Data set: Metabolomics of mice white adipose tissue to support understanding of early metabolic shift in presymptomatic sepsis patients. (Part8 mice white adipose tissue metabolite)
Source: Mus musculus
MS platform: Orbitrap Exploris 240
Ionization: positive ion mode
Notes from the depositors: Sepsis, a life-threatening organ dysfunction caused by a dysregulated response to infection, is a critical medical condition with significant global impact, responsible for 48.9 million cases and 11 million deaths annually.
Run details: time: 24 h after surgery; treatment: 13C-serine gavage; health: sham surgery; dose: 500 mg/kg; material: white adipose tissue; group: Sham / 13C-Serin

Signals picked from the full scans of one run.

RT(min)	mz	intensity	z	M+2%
6.23	607.675	3.2e5	3	-
6.23	535.064	3.1e5	-	-
6.23	374.238	2.6e5	-	-
6.23	534.813	2.4e5	2	-
6.23	712.748	2.0e5	3	-
6.23	432.280	1.7e5	-	-
6.23	357.212	1.5e5	-	-
6.23	549.986	1.5e5	3	-
6.23	190.050	1.5e5	-	-
6.23	576.369	1.1e5	2	-
6.24	451.266	2.2e5	-	-
6.24	129.055	6.7e4	-	-
6.24	882.570	6.6e4	-	-
6.25	658.176	1.5e5	-	-
6.25	657.775	9.3e4	-	-
6.25	822.218	9.2e4	-	-
6.25	658.377	8.1e4	-	-
6.25	461.272	6.7e4	-	-
6.26	372.187	4.1e5	-	-
6.26	187.144	1.9e5	-	-
6.26	277.118	1.8e5	-	-
6.26	295.129	1.6e5	-	-
6.26	217.155	1.4e5	-	-
6.26	170.118	1.3e5	-	-
6.26	171.065	1.1e5	-	-
6.28	157.086	1.8e5	-	-
6.28	607.272	1.4e5	-	-
6.28	185.081	1.3e5	-	-
6.28	844.108	1.2e5	-	-
6.28	69.070	9.0e4	-	-
6.28	844.441	7.1e4	-	-
6.29	209.138	5.5e5	-	-
6.29	133.076	4.7e5	-	-
6.29	254.102	2.5e5	-	-
6.29	281.113	1.1e5	-	-
6.29	103.075	8.0e4	-	-
6.29	236.092	6.7e4	-	-
6.30	216.123	3.7e5	-	-
6.30	175.096	6.7e4	-	-
6.31	330.212	2.6e5	-	-
6.31	122.096	2.2e5	-	-
6.31	341.181	2.1e5	-	-
6.31	484.788	1.7e5	2	-
6.31	690.588	1.4e5	-	-
6.31	690.789	1.3e5	-	-
6.31	862.982	9.7e4	-	-
6.31	360.238	7.5e4	-	-
6.31	175.090	6.7e4	-	-
6.32	294.861	5.4e5	3	-
6.32	160.097	4.4e5	-	-
6.32	76.039	3.9e5	-	-
6.32	169.086	3.8e5	-	-
6.32	227.175	3.4e5	1	-
6.32	828.089	3.1e5	-	-
6.32	828.424	1.9e5	-	-
6.32	950.290	1.8e5	-	-
6.32	827.922	1.7e5	3	-
6.32	344.207	1.7e5	-	-
6.32	950.492	1.5e5	-	-
6.32	85.065	1.4e5	-	-
6.32	215.093	1.3e5	-	-
6.32	658.689	1.3e5	3	-
6.32	182.079	1.2e5	-	-
6.32	405.524	1.2e5	-	-
6.32	950.692	1.1e5	-	-
6.32	792.411	1.0e5	-	-
6.33	791.910	1.8e5	3	-
6.33	792.078	1.8e5	-	-
6.33	950.090	1.5e5	-	-
6.33	204.123	1.4e5	-	-
6.33	199.144	1.4e5	-	-
6.33	284.170	1.1e5	-	-
6.33	405.273	1.0e5	2	-
6.33	650.022	8.4e4	-	-
6.33	266.148	8.0e4	-	-
6.33	173.081	7.6e4	-	-
6.33	780.395	6.8e4	-	-
6.33	794.914	6.7e4	-	-
6.34	278.186	5.4e5	-	-
6.34	183.102	4.6e5	1	-
6.34	388.233	1.3e5	-	-
6.34	540.029	1.1e5	3	-
6.34	794.247	1.1e5	-	-
6.34	152.020	8.8e4	-	-
6.34	199.097	8.7e4	-	-
6.34	823.910	8.5e4	-	-
6.34	201.112	6.9e4	-	-
6.36	132.044	3.6e5	-	-
6.36	418.265	2.8e5	-	-
6.36	210.112	2.2e5	-	-
6.36	239.137	1.8e5	-	-
6.36	172.133	1.8e5	-	-
6.36	318.191	1.5e5	-	-
6.36	149.023	1.2e5	-	-
6.36	555.364	1.0e5	-	-
6.37	252.166	5.4e5	2	-
6.37	156.138	4.6e5	-	-
6.37	696.371	1.4e5	3	-
6.37	89.071	8.0e4	-	-
6.37	223.094	7.5e4	-	-
6.38	588.840	2.0e5	-	-
6.38	579.817	1.5e5	-	-
6.38	287.081	8.3e4	-	-
6.39	253.164	6.1e5	1	-
6.39	188.152	4.0e5	-	-
6.39	416.212	3.5e5	-	-
6.39	632.304	1.7e5	-	-
6.39	102.091	1.6e5	-	-
6.39	128.131	1.2e5	-	-
6.39	333.155	1.0e5	-	-
6.40	395.750	2.3e5	-	-
6.40	283.213	9.2e4	-	-
6.41	180.102	2.6e5	-	-
6.41	419.775	2.0e5	2	-
6.42	149.074	3.1e5	-	-
6.42	301.119	1.9e5	-	-
6.42	261.127	1.7e5	-	-
6.42	278.233	1.4e5	-	-
6.42	211.144	9.9e4	-	-
6.42	550.310	8.8e4	-	-
6.43	741.701	2.4e5	3	-
6.43	736.410	1.6e5	-	-
6.43	350.207	1.6e5	-	-
6.43	857.669	1.4e5	-	-
6.43	714.892	1.1e5	-	-
6.45	202.048	5.2e5	1	-
6.45	129.055	5.0e5	-	-
6.45	358.222	3.4e5	1	-
6.45	101.060	3.1e5	-	-
6.45	593.302	2.0e5	3	-
6.45	374.239	1.7e5	-	-
6.45	857.469	1.6e5	-	-
6.45	279.135	1.4e5	-	-
6.45	641.336	1.2e5	-	-
6.45	691.865	1.1e5	-	-
6.46	104.071	7.2e5	-	-
6.46	202.180	5.4e5	-	-
6.46	81.070	5.0e5	-	-
6.46	127.075	3.5e5	-	-
6.46	216.123	2.0e5	-	-
6.46	109.065	1.9e5	-	-
6.46	295.165	1.4e5	-	-
6.46	462.291	1.3e5	-	-
6.46	188.128	1.2e5	-	-
6.46	76.039	1.2e5	-	-
6.46	167.068	1.1e5	-	-
6.46	160.097	1.1e5	-	-
6.46	957.511	9.1e4	-	-
6.46	122.060	6.9e4	-	-
6.47	583.377	7.7e5	2	-
6.47	253.164	3.8e5	-	-
6.47	156.102	3.4e5	-	-
6.47	421.256	2.6e5	-	-
6.47	202.107	1.8e5	-	-
6.47	786.398	1.2e5	-	-
6.47	174.112	1.0e5	-	-
6.47	766.209	1.0e5	-	-
6.47	121.065	7.9e4	-	-
6.48	389.588	4.2e5	3	-
6.48	460.239	2.3e5	-	-
6.48	245.186	2.2e5	-	-
6.48	650.359	1.7e5	3	-
6.48	243.123	7.3e4	-	-
6.49	371.228	7.4e5	1	-
6.49	573.817	5.8e5	2	-
6.49	450.761	3.7e5	2	-
6.49	328.196	1.5e5	-	-
6.49	222.149	1.2e5	-	-
6.49	236.072	7.7e4	-	-
6.50	430.244	7.4e5	-	-
6.50	263.142	2.1e5	-	-
6.50	158.118	1.6e5	-	-
6.50	179.128	1.0e5	-	-
6.50	258.170	8.7e4	-	-
6.50	115.037	6.6e4	-	-
6.51	176.071	3.7e5	-	-
6.51	145.086	1.9e5	-	-
6.51	185.078	1.8e5	-	-
6.51	472.324	1.4e5	-	-
6.51	200.128	1.3e5	-	-
6.51	218.139	9.6e4	-	-
6.51	191.128	8.9e4	-	-
6.53	265.155	6.8e5	-	-
6.53	414.249	4.1e5	-	-
6.54	174.149	7.8e5	-	-
6.54	297.191	1.7e5	-	-
6.54	160.133	1.2e5	-	-
6.54	732.024	9.1e4	3	-
6.54	278.888	6.8e4	-	-
6.54	182.115	6.7e4	-	-
6.55	478.241	2.6e5	2	-
6.55	444.266	2.6e5	-	-
6.55	672.220	2.5e5	3	-
6.55	672.387	2.3e5	-	-
6.55	418.265	2.2e5	-	-
6.55	99.044	1.5e5	-	-
6.55	702.373	1.4e5	-	-
6.55	154.123	1.4e5	-	-
6.55	806.663	1.3e5	-	-
6.55	217.107	1.2e5	-	-
